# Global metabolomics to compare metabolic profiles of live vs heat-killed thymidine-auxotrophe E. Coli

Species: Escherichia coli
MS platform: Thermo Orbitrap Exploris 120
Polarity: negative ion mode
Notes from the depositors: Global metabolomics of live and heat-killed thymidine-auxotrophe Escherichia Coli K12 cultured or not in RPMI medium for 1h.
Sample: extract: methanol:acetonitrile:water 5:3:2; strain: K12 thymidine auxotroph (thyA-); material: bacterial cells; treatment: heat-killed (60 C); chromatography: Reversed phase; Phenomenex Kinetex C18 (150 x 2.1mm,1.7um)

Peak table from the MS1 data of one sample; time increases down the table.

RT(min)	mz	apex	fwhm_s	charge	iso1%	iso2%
3.52	535.413	1.4e5	4	-	-	-
3.52	180.034	8.3e4	4	-	-	-
3.52	704.595	5.9e4	2	-	-	-
3.52	725.499	2.3e5	15	-	-	-
3.52	779.562	1.5e5	3	-	-	-
3.52	99.926	1.3e5	5	-	-	-
3.52	453.281	1.1e5	2	-	-	-
3.52	676.493	9.0e4	4	-	-	-
3.52	202.076	8.8e4	3	-	-	-
3.52	547.235	7.5e4	3	-	-	-
3.52	788.498	7.0e4	3	-	-	-
3.52	630.370	6.5e4	4	-	-	-
3.53	422.150	1.9e5	12	-	-	-
3.53	383.256	1.7e5	5	-	-	-
3.53	657.461	1.4e5	2	-	-	-
3.53	833.504	1.3e5	2	-	-	-
3.53	581.434	1.2e5	7	-	-	-
3.53	677.500	1.1e5	5	-	-	-
3.53	169.389	1.0e5	2	-	-	-
3.53	161.914	8.0e4	11	-	-	-
3.53	798.558	6.5e4	3	-	-	-
3.53	320.244	2.1e5	4	-	-	-
3.53	365.242	1.5e5	6	-	-	-
3.53	445.372	1.4e5	3	-	-	-
3.53	758.659	1.2e5	2	-	-	-
3.53	783.574	1.1e5	5	-	-	-
3.53	119.947	9.4e4	5	-	-	-
3.53	110.976	9.1e4	4	-	-	-
3.53	480.119	8.6e4	2	-	-	-
3.53	369.240	7.2e4	2	-	-	-
3.54	379.252	5.2e5	3	1	25	-
3.54	321.238	3.6e5	3	1	32	-
3.54	420.153	3.2e5	18	-	-	-
3.54	179.071	7.7e4	2	-	-	-
3.54	834.578	1.1e5	7	-	-	-
3.54	589.469	9.9e4	2	-	-	-
3.54	110.899	2.7e5	15	-	-	-
3.54	757.656	1.6e5	3	-	-	-
3.54	202.082	9.3e4	5	-	-	-
3.55	339.230	1.0e5	3	-	-	-
3.55	525.374	4.7e5	30	-	-	-
3.55	83.025	3.2e5	1	-	-	-
3.55	738.519	3.2e5	38	-	-	-
3.55	433.167	3.1e5	12	-	-	-
3.55	677.587	2.7e5	19	-	-	-
3.55	677.519	2.6e5	26	-	-	-
3.55	91.317	2.1e5	11	-	-	-
3.55	169.389	1.2e5	5	-	-	-
3.55	899.624	1.2e5	14	-	-	-
3.55	513.303	1.0e5	5	-	-	-
3.55	413.231	9.6e4	9	-	-	-
3.55	705.550	9.0e4	8	-	-	-
3.55	569.313	8.3e4	2	-	-	-
3.55	142.973	7.5e4	4	-	-	-
3.55	751.540	6.6e4	1	-	-	-
3.56	712.573	2.3e5	15	-	-	-
3.56	511.339	1.5e5	2	-	-	-
3.56	529.297	1.1e5	4	-	-	-
3.56	729.527	1.0e5	2	-	-	-
3.56	109.016	9.3e4	4	-	-	-
3.56	127.841	8.4e4	29	-	-	-
3.56	134.011	8.2e4	4	-	-	-
3.56	926.846	8.0e4	3	-	-	-
3.56	661.359	7.4e4	2	-	-	-
3.56	83.948	6.9e4	6	-	-	-
3.56	114.020	6.1e4	2	-	-	-
3.56	590.383	1.0e5	6	-	-	-
3.57	381.240	1.8e5	18	-	-	-
3.57	695.542	9.9e4	5	-	-	-
3.57	746.451	8.5e4	3	-	-	-
3.57	160.937	8.1e4	8	-	-	-
3.57	135.902	1.0e5	8	-	-	-
3.57	773.634	9.9e4	8	-	-	-
3.57	161.100	8.8e4	4	-	-	-
3.57	551.130	8.0e4	3	-	-	-
3.57	518.281	7.9e4	1	-	-	-
3.57	731.605	7.4e4	3	-	-	-
3.57	229.067	6.3e4	2	-	-	-
3.58	739.513	3.3e5	15	1	48	-
3.58	652.518	2.0e5	10	-	-	-
3.58	703.591	1.5e5	4	-	-	-
3.58	445.256	1.4e5	13	-	-	-
3.58	311.981	1.2e5	15	-	-	-
3.58	677.599	1.2e5	4	-	-	-
3.58	407.266	1.1e5	8	-	-	-
3.58	751.586	6.5e5	38	-	-	-
3.58	127.341	1.6e5	2	-	-	-
3.58	397.235	1.4e5	9	-	-	-
3.58	145.027	1.0e5	7	-	-	-
3.58	677.448	7.0e4	4	-	-	-
3.59	572.328	6.8e5	50	-	-	-
3.59	345.168	4.7e5	16	-	-	-
3.59	581.401	4.4e5	33	1	44	-
3.59	286.969	1.8e5	19	-	-	-
3.59	382.263	9.4e4	2	-	-	-
3.59	96.020	7.8e4	4	-	-	-
3.59	140.976	7.7e4	4	-	-	-
3.59	691.512	7.4e4	2	-	-	-
3.59	277.045	6.9e4	2	-	-	-
3.59	331.063	6.1e4	2	-	-	-
